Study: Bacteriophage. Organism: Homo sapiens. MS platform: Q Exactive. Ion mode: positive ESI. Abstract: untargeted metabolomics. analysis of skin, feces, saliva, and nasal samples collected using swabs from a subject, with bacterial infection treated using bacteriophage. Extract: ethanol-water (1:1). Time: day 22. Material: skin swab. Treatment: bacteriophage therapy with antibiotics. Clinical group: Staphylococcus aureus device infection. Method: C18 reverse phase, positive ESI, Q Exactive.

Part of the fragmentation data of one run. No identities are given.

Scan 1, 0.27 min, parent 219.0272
82.9454 9
98.9757 32
116.9862 29
119.0195 13
129.0036 46
134.9969 18
143.0191 18
147.0143 100
159.0150 23
159.0536 18
161.0300 16
177.0240 18
194.9241 9
219.0309 21

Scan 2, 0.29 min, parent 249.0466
112.8960 12
119.0193 11
129.0036 51
143.0193 44
147.0143 100
155.0193 26
159.0145 22
161.0300 31
171.0142 11
173.0300 28
177.0251 16
180.8941 14
189.0249 63
249.0464 45

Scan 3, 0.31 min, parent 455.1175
112.8961 15
178.1621 7
185.0313 8
245.0531 8
275.0615 6
279.0405 8
335.0868 14
455.1167 100

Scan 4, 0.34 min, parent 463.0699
155.0195 7
180.9760 6
198.9864 88
216.9972 13
222.9859 9
240.9945 10
245.0510 14
258.9981 16
264.9959 6
283.0071 61
301.0107 38
305.0724 8
319.0210 12
343.0292 100

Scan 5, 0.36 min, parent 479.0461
172.9533 12
196.9526 18
201.0067 13
214.9651 32
219.0197 11
243.0178 12
261.0292 11
274.9747 25
298.9828 13
316.9879 42
334.9974 20
359.0066 100
377.0164 11
479.0408 35

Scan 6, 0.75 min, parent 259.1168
58.0656 11
78.9530 5
227.2395 8
259.1155 100

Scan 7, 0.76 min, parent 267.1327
77.9136 30
86.9950 30
87.0434 29
165.0547 57
187.0288 62
193.0497 73
193.7668 37
197.0119 79
205.0395 100
257.1644 35

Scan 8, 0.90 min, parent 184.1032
56.0368 5
56.9654 11
67.9499 5
87.0446 10
98.0603 11
111.0187 6
134.1541 7
138.0554 8
138.0915 13
155.8108 6
161.0127 16
166.0864 8
184.1036 100

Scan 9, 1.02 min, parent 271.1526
72.9099 5
125.0596 9
151.0396 10
197.0448 13
271.1526 100

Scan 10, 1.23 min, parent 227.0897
50.9253 3
69.0417 4
86.0966 5
93.0701 4
100.1124 10
140.0468 4
155.0709 5
167.0706 12
177.0554 5
181.0499 4
181.0878 5
191.1042 4
227.0907 100

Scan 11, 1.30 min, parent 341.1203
130.8257 5
136.9250 5
164.0948 5
195.0998 6
323.1466 8
341.1194 100

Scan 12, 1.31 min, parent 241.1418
99.0442 5
151.0200 4
167.9866 4
223.0955 13
241.1416 100

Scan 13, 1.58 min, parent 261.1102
196.8872 6
261.1105 100

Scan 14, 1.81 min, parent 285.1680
94.0307 3
101.0313 3
139.8419 3
161.0592 4
225.0916 7
253.0870 16
267.1570 15
285.1671 100

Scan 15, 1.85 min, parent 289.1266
53.9789 5
68.0627 5
90.9769 19
123.0442 11
139.0388 9
151.0393 7
163.0389 7
289.1274 100

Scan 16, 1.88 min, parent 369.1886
66.0675 4
133.8235 6
369.1904 100

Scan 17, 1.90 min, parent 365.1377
67.9998 5
148.8634 8
217.9472 9
230.0463 9
235.9213 8
311.7233 8
345.1051 8
347.1691 100
365.1363 97

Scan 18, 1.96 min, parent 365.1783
148.8088 5
193.8619 5
296.1048 5
347.1689 100
365.1792 86

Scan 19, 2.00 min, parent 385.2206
105.0239 6
167.0712 36
167.0832 6
187.8627 6
219.0186 8
231.1028 9
237.0290 7
244.7754 7
304.2339 6
385.2216 100

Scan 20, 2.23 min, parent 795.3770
76.9024 7
80.1074 7
175.9035 9
210.0803 7
312.1990 8
409.1840 100
480.1555 11
480.2203 10
497.3229 10

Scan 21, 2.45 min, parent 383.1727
123.0803 3
167.0686 4
211.0655 7
211.0946 8
225.1113 3
229.0753 100
247.0861 43
252.0929 4
281.0993 3
325.1628 6
365.1553 5
365.1643 3
365.1966 16
383.1682 48

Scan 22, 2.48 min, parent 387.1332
195.0332 2
213.0438 26
231.0547 100
249.0653 41
254.0703 3
387.1339 28

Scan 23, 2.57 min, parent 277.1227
99.0438 3
107.0853 4
151.0390 3
159.0802 3
191.1072 4
219.1021 5
231.1174 7
236.0845 3
249.0918 22
249.1276 8
259.1129 19
259.1678 3
262.0999 10
277.1260 100

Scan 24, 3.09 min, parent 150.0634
95.0494 1
96.0527 2
105.0338 18
106.0371 64
150.0634 100

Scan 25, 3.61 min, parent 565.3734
89.0600 12
93.0705 8
115.9127 7
133.0872 7
387.1388 6
565.3793 100

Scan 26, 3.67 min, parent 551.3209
123.0429 9
125.0962 8
165.1282 8
200.8607 8
233.1141 8
251.1257 14
335.1484 11
335.1847 10
342.0550 7
349.1997 16
351.1797 12
450.8564 8
493.2786 11
551.3232 100

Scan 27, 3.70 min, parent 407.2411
83.0500 43
95.0858 46
99.0442 55
107.0858 38
109.0649 53
125.0966 40
127.1127 37
149.0594 46
149.0964 100
150.0995 56
153.0919 38
165.0911 47
207.1019 43
307.1540 43

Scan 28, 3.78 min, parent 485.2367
67.0546 7
95.0857 9
107.0856 6
232.2145 7
237.2702 8
389.6548 8
423.2361 16
439.2318 19
485.2350 100

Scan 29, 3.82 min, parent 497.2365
95.0858 7
107.0857 9
123.0419 16
125.0965 15
127.0443 7
131.0859 10
133.1016 8
175.1122 9
253.1037 7
267.1228 11
281.1954 7
424.6696 7
437.1747 9
497.2376 100

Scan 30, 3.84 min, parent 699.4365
229.0753 13
241.1121 2
247.0861 6
251.0969 2
259.1219 2
269.1067 15
287.1176 5
333.1749 7
351.1856 16
369.1959 100
370.2004 2
387.2065 44
410.2233 2
